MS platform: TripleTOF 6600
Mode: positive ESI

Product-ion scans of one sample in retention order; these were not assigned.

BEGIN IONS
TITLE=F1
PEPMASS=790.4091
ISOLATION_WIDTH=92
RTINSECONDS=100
346.1515 10
437.0510 7
439.0498 6
441.0541 5
546.6844 6
577.7970 5
654.7194 10
700.1796 14
701.1799 9
701.2066 6
702.1926 10
703.1976 5
713.2690 11
714.2784 13
715.2760 11
716.2811 10
742.2120 8
743.2122 10
743.2328 8
744.2195 34
744.2566 8
745.2169 100
746.2216 79
747.2275 38
748.2159 40
749.2308 28
750.2137 16
750.2635 7
751.2269 11
752.2208 8
753.2178 6
781.1953 6
783.2070 6
784.2020 7
785.1884 8
786.2075 6
END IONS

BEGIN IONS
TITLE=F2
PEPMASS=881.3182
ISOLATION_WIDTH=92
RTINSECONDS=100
516.8333 68
518.8342 51
542.7814 98
561.6921 50
566.7326 50
572.6690 50
598.7637 51
598.8118 55
608.8679 67
622.7529 52
623.7418 67
629.7689 60
630.7349 60
633.6286 68
654.8622 54
670.7816 70
671.5547 62
674.9647 86
675.7721 62
684.6782 79
687.8237 71
692.7329 87
702.6823 64
707.6587 56
712.7936 56
718.6624 72
720.9080 56
727.8022 73
735.7117 81
738.6706 82
742.7431 49
744.6393 74
751.5992 49
779.5818 63
793.7343 76
839.1251 100
END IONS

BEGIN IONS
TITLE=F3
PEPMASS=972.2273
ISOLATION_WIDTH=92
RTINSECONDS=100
441.7951 54
630.7102 43
636.7805 43
648.7920 73
666.7394 66
668.8516 67
671.8675 44
686.7014 49
687.9913 45
694.7470 53
698.6942 79
700.8329 60
709.8740 46
724.6553 100
744.7424 62
747.5869 55
756.6185 71
757.6058 63
768.6490 71
772.7321 71
788.5162 72
790.4814 72
792.6288 40
797.7695 48
800.4113 40
816.5315 41
818.7482 74
821.7689 57
826.7181 49
835.6397 58
850.5991 42
864.6255 76
878.5959 42
898.7266 43
921.6351 43
942.7891 44
END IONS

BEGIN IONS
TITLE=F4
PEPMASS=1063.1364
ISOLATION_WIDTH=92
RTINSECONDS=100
501.8452 45
636.7309 40
673.8112 52
680.7042 41
702.8375 63
725.5950 71
726.9321 100
745.6663 43
748.7316 51
772.4870 37
778.7822 67
779.7603 59
780.8254 67
811.8410 38
814.6207 45
816.4914 68
829.5875 53
837.4757 38
838.7259 61
846.3491 46
847.6731 62
848.7917 39
850.5861 46
852.6032 39
854.4167 39
883.6881 39
885.4946 47
904.5840 56
913.4674 40
916.7110 40
918.5400 48
933.4850 40
940.5890 41
947.4260 41
962.4962 41
992.9954 42
END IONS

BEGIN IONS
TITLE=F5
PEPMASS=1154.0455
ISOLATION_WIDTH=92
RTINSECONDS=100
674.5676 42
706.6634 100
708.6304 72
790.7297 60
809.4998 69
812.6515 54
814.6304 58
823.7145 77
825.5676 46
830.7647 46
835.8651 62
840.5958 39
847.5422 39
866.7267 40
874.3343 40
876.6863 40
880.5515 40
881.7312 40
884.5024 80
886.5502 60
890.4998 40
890.7178 40
904.6220 73
910.4478 41
931.7009 41
932.7042 41
935.7224 66
942.5455 41
944.1393 41
976.7501 50
977.6150 67
982.7328 67
1004.7175 43
1020.5713 43
1032.8405 43
1078.4858 44
END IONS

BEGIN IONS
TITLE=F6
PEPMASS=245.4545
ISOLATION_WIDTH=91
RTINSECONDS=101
160.1316 11
207.0300 3
223.0618 7
249.0491 5
267.0602 15
281.0479 3
289.0423 2
293.2424 100
END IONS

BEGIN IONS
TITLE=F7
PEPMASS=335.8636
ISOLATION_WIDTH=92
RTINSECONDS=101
160.1310 27
161.1339 2
281.0486 12
282.0494 3
293.2424 100
294.2446 15
297.0803 7
298.0804 2
299.0705 3
304.1543 8
315.2235 60
316.2264 8
346.1506 3
END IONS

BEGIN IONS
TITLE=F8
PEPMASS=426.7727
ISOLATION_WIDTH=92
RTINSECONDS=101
122.0791 14
255.1989 5
267.0617 14
302.1253 5
305.0036 6
341.0191 6
344.1544 6
346.1516 100
347.1553 30
348.1642 5
349.1577 29
351.1561 11
355.0241 5
385.1393 8
386.1955 9
387.1384 9
403.1880 5
403.8122 6
404.2063 76
404.7909 5
405.2068 33
406.2125 9
426.0787 15
429.0865 11
430.0802 6
430.8806 7
432.8818 6
441.7996 8
442.0545 8
442.8009 5
445.1153 7
445.7913 6
446.1107 5
447.7922 5
448.2759 12
449.7901 5
END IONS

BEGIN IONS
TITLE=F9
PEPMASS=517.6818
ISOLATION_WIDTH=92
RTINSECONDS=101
281.0459 7
349.1573 9
367.7929 6
371.7921 11
376.7493 6
436.0453 7
437.0546 11
439.0526 18
439.0702 10
439.8061 13
440.0527 7
441.0478 18
441.8010 100
442.0511 6
442.7980 22
442.8145 12
443.8005 28
444.8003 7
445.7946 38
446.7950 16
447.7970 11
449.7888 6
454.8445 10
459.8097 20
460.8074 10
463.8019 8
472.8793 6
480.0054 6
481.8086 6
490.7294 6
494.0854 7
498.1053 9
498.8439 6
500.8465 20
501.9718 8
559.8969 12
END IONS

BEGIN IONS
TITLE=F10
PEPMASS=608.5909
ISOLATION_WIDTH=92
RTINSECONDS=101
355.0670 4
441.7928 3
454.8397 11
454.8586 6
455.8377 7
456.8400 4
456.8951 4
468.8785 4
498.8522 10
499.8517 4
500.8456 70
501.8445 28
502.8482 12
502.8738 5
503.8556 3
511.8946 4
513.7202 4
513.8847 33
514.8812 8
514.9036 4
515.8983 4
518.8538 7
531.8885 3
532.8854 4
550.8712 3
554.7418 4
557.8982 12
558.9023 3
559.8954 100
560.8943 36
561.8960 17
562.8945 5
571.0674 3
577.9165 5
593.0336 3
615.0363 3
END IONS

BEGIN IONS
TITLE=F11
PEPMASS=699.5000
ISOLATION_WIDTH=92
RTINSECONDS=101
302.1309 3
315.2200 10
316.2209 4
331.1896 2
344.1554 3
346.1503 100
347.1544 42
348.1688 4
349.1574 29
350.1652 5
351.1520 11
352.1649 2
622.7109 3
660.3549 15
660.3879 4
661.3563 9
662.3513 4
674.9488 2
676.3329 24
677.3287 6
677.3556 2
687.3054 3
689.3049 12
689.3856 2
690.3047 5
691.2996 96
692.3018 55
693.3011 11
694.3069 23
695.3061 8
696.3026 11
697.3016 4
698.3060 2
713.2732 2
END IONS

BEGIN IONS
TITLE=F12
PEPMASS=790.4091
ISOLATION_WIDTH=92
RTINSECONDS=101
439.0487 13
585.8027 14
594.6933 11
626.7717 11
639.8480 17
667.6917 12
674.9558 17
679.9880 12
682.7313 13
690.7365 13
700.1758 11
701.1826 23
708.8060 11
721.6358 11
729.7979 11
742.2160 21
743.2222 33
744.2105 52
745.2170 100
746.2260 66
746.2692 13
747.2228 42
748.2194 63
749.2270 28
749.2576 13
750.2135 35
750.2588 13
751.2159 11
751.2590 12
752.2278 20
780.1981 17
781.1838 16
782.1952 17
783.1763 16
786.1989 11
787.1778 13
END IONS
